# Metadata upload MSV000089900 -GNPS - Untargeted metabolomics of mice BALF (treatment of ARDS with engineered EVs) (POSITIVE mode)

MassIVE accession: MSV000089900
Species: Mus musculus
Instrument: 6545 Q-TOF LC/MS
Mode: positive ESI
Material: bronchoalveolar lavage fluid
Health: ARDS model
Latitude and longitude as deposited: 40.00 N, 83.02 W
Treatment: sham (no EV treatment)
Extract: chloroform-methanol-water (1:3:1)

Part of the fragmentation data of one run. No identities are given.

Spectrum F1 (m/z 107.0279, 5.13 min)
{"data": {"59.0058": 230, "60.9863": 52, "74.9310": 511, "75.0020": 1000, "77.0160": 297, "78.9949": 71, "88.9510": 45, "89.0186": 120}}

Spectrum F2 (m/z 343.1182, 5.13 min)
{"data": {"112.9913": 50, "115.0078": 129, "171.0319": 77, "173.0472": 996, "206.9946": 42, "209.0243": 1000, "219.0559": 44, "230.9766": 65, "249.1021": 44, "275.1153": 69, "289.8363": 57, "307.1426": 389}}

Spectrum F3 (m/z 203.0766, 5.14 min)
{"data": {"74.9302": 65, "81.0185": 95, "97.0119": 75, "99.0288": 499, "122.9669": 240, "136.9831": 119, "137.0425": 75, "138.9624": 213, "152.9784": 1000, "155.0539": 69, "157.0699": 142, "166.9936": 392, "170.9892": 153, "203.0769": 357}}

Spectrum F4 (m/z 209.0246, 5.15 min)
{"data": {"101.0620": 49, "112.9883": 38, "115.0043": 32, "130.9632": 92, "140.1412": 36, "164.9408": 73, "173.0445": 81, "176.9628": 137, "176.9894": 57, "177.1789": 18, "190.9418": 98, "190.9658": 45, "191.0923": 54, "209.0239": 1000}}

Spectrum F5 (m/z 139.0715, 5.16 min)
{"data": {"58.9618": 93, "60.9480": 88, "74.9308": 1000, "75.0004": 281, "88.9517": 172, "89.0184": 335, "90.9937": 162, "92.9660": 67, "103.0031": 115, "106.9537": 96, "107.0266": 99, "120.9523": 359, "121.0032": 134, "134.9414": 133}}

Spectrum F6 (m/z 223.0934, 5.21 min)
{"data": {"58.9578": 226, "84.9591": 487, "101.0170": 356, "119.0029": 559, "125.0219": 623, "133.0401": 390, "148.9179": 860, "172.9341": 949, "172.9688": 346, "177.0399": 276, "181.9021": 355, "204.9613": 281, "214.8867": 247, "223.0911": 1000}}

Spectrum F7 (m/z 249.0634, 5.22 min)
{"data": {"129.0005": 69, "191.9173": 129, "198.9393": 86, "203.0566": 185, "213.9109": 67, "216.8267": 59, "216.8962": 53, "216.9159": 35, "216.9926": 52, "217.8729": 49, "230.8940": 83, "230.9113": 63, "230.9558": 347, "249.0640": 1000}}

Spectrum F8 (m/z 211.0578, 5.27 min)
{"data": {"70.9806": 175, "84.9599": 1000, "102.9395": 239, "115.0074": 100, "131.0102": 269, "150.9348": 90, "160.9098": 158, "164.9768": 102, "174.9973": 94, "178.9561": 316, "182.9861": 151, "192.9336": 99, "192.9571": 94, "192.9910": 218}}

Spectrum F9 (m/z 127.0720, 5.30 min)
{"data": {"62.9809": 53, "74.9745": 49, "82.9801": 40, "88.9491": 69, "94.9740": 36, "95.0071": 416, "96.0035": 133, "98.9349": 50, "108.9544": 76, "108.9874": 45, "109.0237": 498, "116.9463": 57, "117.9624": 29, "127.0724": 1000}}

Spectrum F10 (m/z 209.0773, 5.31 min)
{"data": {"84.9605": 1000, "86.9606": 408, "90.9026": 313, "112.9890": 224, "115.0177": 234, "120.9486": 400, "136.1081": 303, "162.9289": 323, "164.9413": 374, "168.0510": 286, "170.9302": 118, "172.9326": 567, "173.0467": 437, "209.0770": 844}}

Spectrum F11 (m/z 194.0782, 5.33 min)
{"data": {"58.0621": 52, "107.0450": 42, "130.9619": 52, "158.0168": 17, "161.9620": 54, "161.9952": 6, "162.9830": 17, "175.9976": 20, "176.0358": 21, "176.9940": 19, "177.9617": 111, "178.0228": 7, "194.0775": 1000}}

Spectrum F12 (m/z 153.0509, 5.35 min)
{"data": {"72.9859": 733, "74.9949": 561, "75.0054": 203, "77.0164": 145, "82.0602": 408, "88.9512": 434, "93.0109": 154, "103.0032": 265, "104.9575": 375, "105.0192": 376, "107.0268": 227, "120.9530": 714, "121.0026": 856, "122.9701": 1000}}

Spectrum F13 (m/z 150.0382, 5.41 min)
{"data": {"84.9590": 571, "85.9626": 241, "87.9616": 93, "93.9375": 88, "116.9844": 304, "117.9694": 309, "117.9886": 251, "119.0081": 101, "119.9485": 202, "131.9469": 77, "131.9655": 70, "132.0288": 188, "134.0007": 123, "150.0400": 1000}}

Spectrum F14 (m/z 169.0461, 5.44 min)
{"data": {"60.9858": 92, "78.9501": 115, "88.9989": 139, "97.9667": 71, "103.0117": 211, "107.0322": 79, "118.9190": 213, "119.0072": 809, "121.9566": 65, "133.0249": 189, "134.9376": 72, "136.9297": 1000, "138.9872": 140, "159.0112": 84}}

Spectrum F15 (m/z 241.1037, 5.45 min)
{"data": {"80.9427": 169, "84.9579": 859, "116.9305": 497, "135.0297": 193, "143.0400": 320, "145.0345": 275, "148.9570": 167, "173.0143": 225, "191.9309": 432, "204.8867": 270, "208.9055": 173, "208.9382": 176, "222.9962": 187, "241.1065": 1000}}

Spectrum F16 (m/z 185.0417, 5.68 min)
{"data": {"68.9960": 260, "84.9619": 132, "85.0661": 124, "104.9578": 282, "106.9734": 262, "111.0081": 201, "120.9538": 188, "122.9680": 525, "135.0170": 123, "136.9836": 1000, "139.0022": 361, "152.9797": 508, "166.9950": 614, "177.1104": 116}}

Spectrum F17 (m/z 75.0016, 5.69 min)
{"data": {"63.3483": 46, "67.9723": 606, "75.0011": 1000}}

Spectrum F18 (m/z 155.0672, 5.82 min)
{"data": {"64.9967": 88, "68.9639": 212, "75.0003": 113, "76.9981": 465, "90.9020": 730, "90.9794": 260, "91.9022": 72, "92.9929": 241, "95.0078": 1000, "95.0292": 91, "118.9213": 208, "122.9301": 396, "136.9250": 245, "136.9421": 66}}

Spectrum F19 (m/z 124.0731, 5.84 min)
{"data": {"59.9526": 1000, "75.0013": 503, "78.9589": 487, "87.9933": 444, "90.9805": 278, "91.9052": 251, "91.9796": 250}}

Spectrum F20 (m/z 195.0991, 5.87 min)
{"data": {"84.9595": 1000, "109.0477": 105, "130.9438": 49, "130.9623": 58, "138.9630": 133, "142.9484": 161, "144.9374": 68, "147.0226": 292, "148.9573": 82, "150.9526": 56, "176.9642": 74, "176.9924": 56, "177.0271": 172, "195.0987": 116}}

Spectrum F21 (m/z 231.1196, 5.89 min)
{"data": {"56.9406": 112, "56.9665": 306, "84.9582": 133, "100.0757": 241, "124.9866": 122, "138.9602": 156, "141.0170": 136, "150.9620": 229, "166.9586": 412, "180.9737": 113, "182.9353": 249, "198.9366": 109, "212.8789": 139, "231.1180": 1000}}

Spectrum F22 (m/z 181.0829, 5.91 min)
{"data": {"84.9604": 391, "116.9851": 373, "118.9469": 108, "121.0060": 95, "130.9654": 504, "134.9438": 108, "144.9201": 89, "148.9351": 101, "149.0039": 926, "157.9329": 57, "162.9373": 332, "162.9917": 88, "177.0216": 84, "181.0832": 1000}}

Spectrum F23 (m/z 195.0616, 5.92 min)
{"data": {"84.9592": 1000, "98.9843": 120, "106.0655": 40, "130.9433": 159, "130.9624": 50, "147.0188": 54, "148.9562": 133, "162.9476": 60, "164.9896": 41, "176.9500": 41, "177.0306": 210}}

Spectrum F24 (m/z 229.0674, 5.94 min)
{"data": {"61.0366": 373, "74.0615": 292, "84.9558": 388, "94.9803": 399, "116.0684": 316, "136.9272": 507, "167.0228": 281, "180.9882": 943, "192.9359": 322, "196.8546": 438, "196.9222": 354, "210.9718": 577, "210.9977": 616, "229.0667": 1000}}

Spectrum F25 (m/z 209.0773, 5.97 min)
{"data": {"84.9598": 997, "129.9891": 111, "134.0694": 196, "137.0276": 126, "144.9598": 91, "146.9572": 223, "164.9438": 171, "170.9319": 208, "172.9681": 252, "176.9600": 211, "190.9378": 260, "191.0441": 215, "191.0610": 128, "209.0794": 1000}}

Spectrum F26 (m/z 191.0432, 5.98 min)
{"data": {"136.9375": 96, "140.9815": 81, "144.9910": 14, "158.9836": 85, "159.0153": 131, "159.0503": 181, "159.1059": 8, "163.8955": 95, "172.9462": 41, "172.9825": 108, "181.9340": 59, "191.0427": 1000}}

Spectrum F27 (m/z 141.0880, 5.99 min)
{"data": {"58.0618": 131, "68.9807": 227, "69.0315": 544, "75.0032": 415, "76.9281": 1000, "76.9967": 218, "84.9597": 462, "107.0095": 245, "109.0231": 477}}

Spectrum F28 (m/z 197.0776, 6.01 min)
{"data": {"102.9703": 453, "107.0281": 580, "117.0292": 467, "130.9506": 424, "132.8884": 450, "138.0544": 460, "146.8994": 411, "146.9591": 892, "147.0388": 723, "148.9605": 373, "164.9694": 1000, "165.0047": 514, "165.0488": 380, "178.9721": 489}}

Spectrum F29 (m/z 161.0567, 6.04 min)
{"data": {"59.0484": 440, "68.9429": 562, "68.9804": 1000, "73.0249": 273, "79.0114": 519, "84.9595": 604, "85.0231": 511, "97.9390": 254, "103.0118": 266, "104.9958": 274, "120.9537": 429, "130.0604": 465, "130.9876": 270, "131.0064": 422}}

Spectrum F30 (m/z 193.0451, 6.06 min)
{"data": {"84.9601": 1000, "87.0451": 142, "111.0088": 329, "124.9766": 145, "128.9675": 235, "128.9828": 202, "131.0059": 206, "142.9474": 322, "154.9669": 171, "156.9762": 158, "160.9829": 149, "161.0175": 216, "165.9054": 181, "172.9323": 190}}

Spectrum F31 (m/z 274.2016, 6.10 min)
{"data": {"84.9589": 151, "85.0493": 87, "88.0743": 242, "116.0717": 250, "132.1012": 83, "160.0927": 81, "194.0483": 65, "196.8817": 195, "221.8877": 73, "228.9074": 78, "243.0823": 124, "246.8951": 79, "246.9241": 137, "274.1995": 1000}}

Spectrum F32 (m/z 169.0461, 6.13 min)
{"data": {"56.9634": 92, "88.9973": 82, "90.9457": 65, "92.9605": 69, "103.0129": 155, "104.9278": 61, "108.9890": 52, "118.9202": 465, "118.9659": 100, "119.0068": 522, "122.9491": 55, "133.0237": 340, "136.9305": 1000, "137.0184": 69}}

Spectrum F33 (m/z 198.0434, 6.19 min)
{"data": {"58.0629": 110, "71.0484": 70, "72.0537": 82, "84.9598": 1000, "121.9523": 61, "122.0260": 48, "138.9632": 80, "150.9637": 59, "152.0377": 257, "161.9380": 56, "178.9761": 152, "180.1036": 120, "180.9152": 59, "198.0414": 240}}

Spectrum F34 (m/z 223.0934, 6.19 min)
{"data": {"86.0944": 422, "131.0460": 433, "140.9325": 375, "144.9344": 339, "144.9773": 313, "153.9556": 406, "172.9387": 1000, "172.9537": 844, "175.0486": 418, "190.9372": 274, "191.0388": 229, "204.8893": 217, "204.9067": 331, "223.0934": 886}}

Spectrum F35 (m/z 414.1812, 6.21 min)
{"data": {"188.0128": 400, "265.1198": 173, "301.0982": 1000}}

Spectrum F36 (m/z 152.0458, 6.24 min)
{"data": {"84.9562": 203, "103.9519": 207, "116.9875": 89, "117.9698": 22, "121.9905": 85, "136.0270": 459, "136.9312": 42, "142.9816": 199, "152.0447": 1000}}

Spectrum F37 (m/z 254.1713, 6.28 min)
{"data": {"55.0178": 277, "84.9565": 277, "133.0649": 247, "136.0715": 1000, "141.0865": 919, "167.0005": 226, "169.8963": 249, "189.9141": 185, "204.9844": 265, "207.8802": 174, "208.8940": 252, "210.8724": 200, "222.0062": 316, "236.9390": 180}}

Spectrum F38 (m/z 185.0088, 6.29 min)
{"data": {"69.0675": 162, "88.9513": 235, "91.0560": 169, "104.9592": 212, "105.0274": 202, "106.9715": 231, "108.9981": 166, "122.9681": 1000, "135.0160": 259, "136.9291": 176, "136.9840": 774, "152.9831": 715, "166.9940": 443, "185.0127": 359}}

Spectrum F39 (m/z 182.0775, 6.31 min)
{"data": {"84.9573": 125, "117.9877": 49, "130.9951": 103, "142.9830": 130, "146.0141": 67, "149.9453": 61, "149.9665": 72, "150.0007": 41, "152.0002": 32, "154.0673": 84, "164.0584": 52, "164.9606": 94, "173.0089": 99, "182.0779": 1000}}

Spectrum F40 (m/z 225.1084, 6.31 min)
{"data": {"69.0686": 205, "84.9593": 498, "97.0256": 57, "136.9260": 86, "168.1429": 81, "172.9309": 88, "177.8886": 399, "190.8778": 89, "192.9413": 73, "206.9687": 218, "207.0997": 418, "216.8697": 422, "216.8992": 47, "225.1063": 1000}}

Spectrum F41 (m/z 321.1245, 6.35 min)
{"data": {"145.0166": 87, "159.1136": 72, "189.0420": 150, "220.9151": 60, "233.0677": 983, "239.9399": 56, "247.8462": 64, "252.9005": 64, "259.0835": 140, "270.9199": 52, "277.0925": 456, "289.1184": 68, "303.1380": 171, "321.1225": 1000}}

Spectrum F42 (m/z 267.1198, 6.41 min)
{"data": {"62.9834": 88, "74.9319": 78, "113.0619": 126, "123.0411": 207, "136.9263": 87, "179.1035": 78, "198.9248": 154, "202.8016": 139, "209.0769": 822, "216.9425": 368, "220.8790": 76, "221.1354": 90, "226.9052": 136, "267.1205": 1000}}

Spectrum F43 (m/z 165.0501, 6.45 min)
{"data": {"56.9414": 675, "84.9595": 336, "86.9536": 663, "88.9680": 1000, "100.9311": 593, "101.0066": 162, "103.0135": 430, "104.9921": 138, "116.9920": 208, "117.0376": 150, "132.9022": 374, "133.0249": 188, "146.9576": 167, "147.0019": 307}}

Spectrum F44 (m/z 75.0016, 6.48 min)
{"data": {"62.9813": 329, "68.8571": 86, "75.0012": 1000}}

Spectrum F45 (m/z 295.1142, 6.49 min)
{"data": {"122.0939": 106, "136.0769": 106, "139.0070": 77, "162.0393": 288, "191.0911": 102, "207.0955": 424, "224.8955": 101, "226.9585": 125, "244.9732": 80, "247.8890": 108, "249.1215": 234, "249.8203": 88, "256.8953": 88, "295.1140": 1000}}

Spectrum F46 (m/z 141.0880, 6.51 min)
{"data": {"71.0468": 72, "78.9652": 506, "79.0136": 436, "81.0682": 161, "87.9643": 139, "107.0065": 448, "109.0214": 1000, "116.9315": 450, "122.9146": 402, "122.9476": 541, "122.9673": 77}}

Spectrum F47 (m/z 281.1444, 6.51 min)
{"data": {"105.0306": 35, "152.0464": 40, "180.9430": 83, "182.9317": 39, "190.9392": 47, "198.9275": 104, "212.9443": 179, "216.9383": 115, "219.0842": 40, "226.8994": 38, "228.8757": 42, "230.9562": 133, "244.9715": 74, "281.1460": 1000}}

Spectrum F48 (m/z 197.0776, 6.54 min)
{"data": {"119.0082": 639, "123.0827": 560, "133.0236": 771, "133.0825": 418, "134.9173": 820, "134.9606": 313, "135.0258": 845, "136.8974": 299, "136.9791": 388, "138.9611": 398, "146.9696": 441, "160.9664": 658, "166.9893": 477, "169.9131": 1000}}

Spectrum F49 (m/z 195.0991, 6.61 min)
{"data": {"59.0672": 68, "84.9597": 1000, "93.0106": 62, "118.9486": 83, "119.0110": 56, "134.9372": 93, "148.9524": 129, "150.1005": 55, "150.9596": 133, "160.1198": 137, "162.9662": 66, "163.0139": 98, "177.0897": 103, "195.0984": 198}}

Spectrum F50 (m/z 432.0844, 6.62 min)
{"data": {"212.0442": 59, "232.0852": 80, "236.1806": 51, "261.0311": 409, "265.0124": 50, "267.0362": 65, "288.0294": 51, "345.8310": 55, "357.0497": 70, "367.8571": 60, "375.0659": 257, "384.0876": 52, "390.0667": 50, "432.0838": 1000}}

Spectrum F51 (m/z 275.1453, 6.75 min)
{"data": {"84.9598": 135, "112.9902": 73, "113.0770": 79, "115.0065": 233, "149.0158": 83, "183.8996": 114, "214.9188": 85, "215.0531": 86, "217.8688": 93, "224.9420": 87, "229.0318": 74, "229.0844": 79, "242.9155": 150, "275.1446": 1000}}

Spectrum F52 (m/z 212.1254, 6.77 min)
{"data": {"136.9298": 32, "163.9304": 95, "167.0328": 99, "176.0291": 25, "179.9276": 19, "180.0309": 99, "180.1008": 117, "186.8928": 82, "194.0437": 33, "194.1752": 11, "194.9815": 104, "195.9463": 47, "196.1122": 19, "212.1249": 1000}}

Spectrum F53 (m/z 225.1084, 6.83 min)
{"data": {"74.9281": 355, "84.9590": 566, "97.0637": 363, "134.9610": 193, "160.9384": 172, "164.9461": 243, "174.9889": 214, "190.9321": 245, "192.0725": 280, "192.9363": 276, "193.0816": 234, "193.1200": 204, "207.0951": 335, "225.1098": 1000}}

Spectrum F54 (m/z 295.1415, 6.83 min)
{"data": {"162.0396": 351, "166.0815": 130, "233.9845": 121, "234.9531": 170, "258.9061": 114, "262.8255": 215, "262.8738": 231, "262.8985": 154, "262.9413": 131, "262.9822": 1000, "269.8916": 164, "276.9577": 239, "276.9815": 139, "286.8991": 162}}

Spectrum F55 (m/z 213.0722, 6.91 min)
{"data": {"84.9591": 1000, "132.9501": 248, "133.0064": 329, "134.9389": 460, "148.9561": 276, "154.9611": 163, "162.9061": 264, "162.9354": 960, "163.0168": 455, "164.1367": 163, "174.8748": 354, "177.0327": 606, "180.9466": 259, "194.9334": 630}}

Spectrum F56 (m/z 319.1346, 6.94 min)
{"data": {"84.9585": 82, "183.0296": 115, "205.0017": 52, "226.8223": 130, "243.1131": 62, "244.9058": 61, "250.9033": 52, "264.9205": 51, "268.9135": 367, "268.9491": 69, "275.8732": 61, "286.8986": 94, "287.1081": 1000, "300.9744": 130}}

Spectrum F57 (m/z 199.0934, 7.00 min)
{"data": {"84.9597": 1000, "102.9441": 346, "120.9547": 633, "124.9376": 240, "134.9655": 149, "136.9831": 194, "138.9634": 165, "148.9579": 141, "150.9604": 412, "152.9002": 182, "162.9371": 134, "166.9562": 503, "180.9712": 145, "199.0900": 583}}

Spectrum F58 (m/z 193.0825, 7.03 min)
{"data": {"56.9627": 88, "59.0499": 623, "84.9581": 1000, "114.0899": 253, "131.0068": 139, "142.9152": 542, "146.0211": 84, "146.8763": 104, "146.9987": 275, "148.1125": 63, "160.9796": 170, "179.0290": 512, "193.0813": 359}}

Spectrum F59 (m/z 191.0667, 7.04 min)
{"data": {"69.0163": 282, "70.9548": 581, "84.9591": 389, "86.9904": 1000, "102.0411": 467, "112.9892": 346, "113.0077": 250, "116.9043": 249, "128.9413": 326, "136.9296": 306, "142.9619": 599, "145.0504": 407, "154.9689": 646, "172.9307": 285}}

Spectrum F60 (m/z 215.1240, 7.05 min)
{"data": {"67.0526": 55, "84.9588": 86, "118.9204": 44, "132.8990": 46, "136.9306": 429, "140.9158": 50, "151.0599": 65, "164.9563": 110, "165.0036": 39, "178.9761": 145, "182.9661": 34, "196.8628": 35, "196.9399": 31, "215.1245": 1000}}

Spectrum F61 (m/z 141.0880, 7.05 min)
{"data": {"76.9268": 25, "80.9463": 35, "103.0025": 13, "108.9538": 131, "108.9839": 7, "109.0241": 133, "109.9589": 74, "126.9177": 76, "141.0879": 1000}}

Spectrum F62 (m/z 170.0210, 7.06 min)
{"data": {"84.9593": 23, "106.9546": 26, "118.9224": 40, "123.1139": 68, "134.0235": 86, "134.9411": 66, "138.0186": 69, "139.9744": 18, "148.9055": 13, "152.0370": 99, "152.9774": 25, "153.0356": 31, "166.9498": 72, "170.0203": 1000}}

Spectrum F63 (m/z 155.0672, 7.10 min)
{"data": {"55.0012": 84, "60.9845": 125, "75.0006": 70, "76.9968": 111, "90.9024": 325, "90.9789": 134, "92.9922": 189, "94.9437": 104, "95.0084": 1000, "106.9619": 81, "118.9217": 73, "123.0027": 464, "124.9624": 79, "137.0065": 128}}

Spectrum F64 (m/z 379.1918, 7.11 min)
{"data": {"158.9819": 64, "189.0402": 45, "277.0947": 74, "291.0739": 41, "291.1086": 55, "302.8203": 74, "317.9936": 65, "347.1658": 1000, "348.1703": 89, "379.1919": 786}}

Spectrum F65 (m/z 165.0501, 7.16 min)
{"data": {"56.9414": 371, "68.9803": 204, "84.9590": 263, "86.9516": 582, "88.9678": 1000, "100.9312": 617, "101.0083": 188, "103.0130": 413, "116.9913": 119, "117.0290": 233, "119.0070": 211, "132.9026": 245, "132.9551": 111, "147.0409": 193}}

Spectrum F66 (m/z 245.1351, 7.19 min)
{"data": {"118.9891": 36, "194.8529": 40, "201.8728": 90, "203.9187": 45, "204.9210": 85, "208.9027": 124, "212.9012": 58, "213.9014": 84, "218.9903": 102, "222.1369": 43, "226.8942": 163, "227.9137": 64, "229.9368": 61, "245.1353": 1000}}

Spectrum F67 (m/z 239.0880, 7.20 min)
{"data": {"84.9571": 322, "89.0558": 250, "121.0607": 190, "134.9442": 190, "136.9302": 251, "155.9018": 218, "160.9350": 447, "161.0544": 158, "174.9545": 490, "179.0208": 250, "206.8872": 177, "221.0412": 191, "221.9962": 309, "239.0879": 1000}}

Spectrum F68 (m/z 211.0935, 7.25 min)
{"data": {"57.0314": 92, "117.0294": 119, "137.0544": 97, "174.9483": 36, "178.9570": 164, "179.0303": 72, "180.9868": 88, "185.9109": 23, "192.8641": 25, "192.9411": 38, "193.0452": 111, "193.0731": 66, "196.9712": 84, "211.0926": 1000}}

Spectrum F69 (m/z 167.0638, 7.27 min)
{"data": {"84.9594": 1000, "88.9525": 723, "88.9691": 254, "92.9713": 285, "102.9389": 188, "104.9481": 215, "105.0102": 362, "106.9739": 512, "107.0280": 191, "120.9512": 863, "123.0795": 322, "135.0173": 216, "137.0333": 224, "148.9233": 194}}

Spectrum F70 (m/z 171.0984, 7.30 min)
{"data": {"74.9279": 279, "90.9946": 497, "93.0721": 127, "104.9583": 90, "120.9489": 167, "121.0056": 1000, "122.9676": 798, "123.1167": 274, "135.0188": 257, "140.9679": 148, "152.9397": 214, "152.9783": 157, "171.0991": 817}}

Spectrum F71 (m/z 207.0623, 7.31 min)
{"data": {"84.9595": 499, "109.0995": 311, "142.9578": 327, "156.9248": 409, "156.9567": 1000, "162.9368": 545, "163.0697": 950, "169.8940": 431, "170.8664": 251, "170.9307": 374, "170.9914": 227, "174.9804": 431, "188.9462": 119, "189.0479": 145}}

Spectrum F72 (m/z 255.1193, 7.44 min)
{"data": {"71.0866": 406, "84.9581": 1000, "136.9303": 376, "164.9623": 396, "178.0500": 435, "190.9091": 339, "192.9369": 326, "204.8861": 511, "204.9823": 517, "210.9559": 446, "222.9130": 322, "223.0759": 416, "227.0751": 431, "255.1188": 490}}

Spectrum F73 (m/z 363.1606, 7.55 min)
{"data": {"155.0261": 48, "251.8420": 59, "298.8867": 59, "298.9417": 115, "311.3561": 43, "331.1343": 1000, "363.1611": 532}}

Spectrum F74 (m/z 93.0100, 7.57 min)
{"data": {"60.9846": 69, "70.9795": 32, "75.0009": 248, "78.9957": 46, "84.9592": 44, "93.0124": 1000}}

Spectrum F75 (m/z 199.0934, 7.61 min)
{"data": {"58.0654": 219, "69.0685": 224, "84.9595": 1000, "102.9412": 332, "120.9529": 252, "124.9383": 269, "137.0325": 388, "138.9602": 376, "150.9621": 491, "154.9060": 240, "163.0153": 260, "166.9361": 348, "166.9588": 600, "180.9752": 260}}

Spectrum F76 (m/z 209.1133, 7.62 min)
{"data": {"53.0409": 555, "84.9595": 1000, "97.0614": 683, "101.0194": 333, "109.0640": 759, "120.0749": 650, "123.0823": 466, "128.9421": 492, "130.9574": 986, "164.9427": 633, "172.9527": 266, "178.9548": 383, "190.9351": 354, "209.1118": 774}}

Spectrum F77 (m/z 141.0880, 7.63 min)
{"data": {"76.9277": 1000, "76.9966": 372, "78.9641": 122, "78.9826": 64, "79.0138": 280, "84.9594": 101, "108.9780": 63, "109.0224": 340, "116.9313": 55, "122.9121": 54, "122.9447": 136, "122.9879": 91}}

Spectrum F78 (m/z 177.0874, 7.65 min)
{"data": {"68.9614": 48, "73.0462": 100, "78.9855": 66, "84.9587": 1000, "86.9733": 84, "98.9846": 210, "101.9857": 62, "102.9369": 58, "130.9872": 52, "131.0137": 57, "144.9926": 137, "146.9564": 48, "147.0184": 115, "158.9512": 72}}

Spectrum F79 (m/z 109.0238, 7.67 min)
{"data": {"59.0053": 41, "76.9271": 375, "79.0127": 672, "80.9901": 46, "81.0665": 82, "84.9568": 121, "90.9792": 76, "92.9807": 55, "101.0059": 70, "106.9581": 62, "107.0051": 105, "109.0237": 1000}}

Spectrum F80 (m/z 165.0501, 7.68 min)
{"data": {"88.9687": 154, "101.0066": 78, "131.9022": 40, "132.8889": 88, "132.9023": 80, "132.9575": 1000, "133.0343": 176, "146.9576": 75, "147.0073": 72, "165.0498": 402}}

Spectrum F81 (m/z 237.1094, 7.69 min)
{"data": {"56.9643": 224, "84.9597": 1000, "160.8961": 61, "169.8968": 68, "172.9337": 282, "172.9693": 78, "173.0268": 102, "179.0593": 107, "190.8468": 54, "190.9425": 148, "192.9361": 70, "218.9354": 56, "218.9639": 111, "218.9929": 52}}

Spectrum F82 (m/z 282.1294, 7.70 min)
{"data": {"60.0815": 90, "162.9032": 29, "217.8627": 32, "231.1481": 80, "231.9520": 44, "248.9690": 24, "249.9671": 172, "250.8418": 36, "257.9388": 24, "263.9204": 37, "263.9816": 71, "264.8420": 22, "272.9033": 54, "282.1293": 1000}}

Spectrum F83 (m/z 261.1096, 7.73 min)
{"data": {"67.0552": 667, "88.9511": 458, "99.0278": 786, "153.0036": 641, "157.0691": 868, "182.9761": 372, "185.9255": 369, "192.9326": 484, "192.9869": 1000, "202.8550": 747, "210.9246": 560, "216.1593": 430, "224.9114": 921, "233.8930": 491}}

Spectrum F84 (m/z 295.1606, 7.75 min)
{"data": {"158.9369": 94, "180.1013": 83, "186.8982": 113, "195.1446": 90, "207.1000": 173, "212.9428": 94, "224.9329": 93, "230.9146": 110, "230.9548": 155, "235.8901": 76, "237.1013": 80, "240.9157": 77, "258.9419": 100, "295.1621": 1000}}

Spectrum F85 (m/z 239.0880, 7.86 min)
{"data": {"73.0629": 238, "84.9600": 1000, "100.0723": 141, "109.0989": 173, "160.9329": 137, "161.0543": 140, "166.8591": 189, "169.0623": 166, "170.9940": 170, "174.9151": 289, "188.9138": 145, "203.0290": 203, "206.9263": 215, "218.9939": 284}}

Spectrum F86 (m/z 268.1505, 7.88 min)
{"data": {"107.0487": 261, "138.0325": 386, "140.9835": 146, "159.8927": 199, "189.9434": 396, "204.8853": 207, "209.0201": 238, "215.9018": 390, "217.9392": 508, "218.9723": 175, "232.8938": 373, "250.0253": 227, "251.1190": 181, "268.1505": 1000}}

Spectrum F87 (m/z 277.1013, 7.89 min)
{"data": {"84.9594": 256, "96.9953": 324, "115.0073": 283, "124.9911": 291, "171.0324": 719, "173.0483": 746, "174.8849": 184, "207.9035": 246, "226.9053": 493, "229.0721": 219, "229.1966": 264, "230.9181": 209, "231.0903": 1000, "277.1023": 801}}

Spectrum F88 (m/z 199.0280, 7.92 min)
{"data": {"84.9566": 204, "88.9520": 394, "120.9524": 1000, "123.0106": 590, "138.9610": 224, "148.9475": 410, "150.9604": 326, "150.9933": 227, "154.0386": 237, "155.0356": 279, "166.9395": 210, "166.9608": 229, "166.9983": 621, "199.0267": 354}}

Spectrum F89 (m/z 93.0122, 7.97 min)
{"data": {"60.9492": 81, "61.0260": 70, "62.9894": 41, "75.0017": 129, "84.9571": 81, "93.0126": 1000}}

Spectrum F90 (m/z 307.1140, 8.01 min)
{"data": {"84.0413": 190, "96.9930": 130, "139.0371": 145, "142.0935": 146, "156.0661": 97, "224.9882": 133, "231.0629": 77, "243.0476": 177, "243.8858": 117, "249.8639": 97, "251.0342": 107, "256.9009": 82, "274.9951": 113, "307.1135": 1000}}

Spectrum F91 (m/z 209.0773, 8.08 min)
{"data": {"82.9436": 76, "84.9597": 460, "88.9776": 71, "113.0592": 148, "135.0997": 96, "136.9291": 159, "144.9172": 76, "148.9978": 98, "164.9430": 260, "166.9393": 71, "170.9330": 156, "190.9580": 79, "191.0669": 1000, "209.0741": 139}}
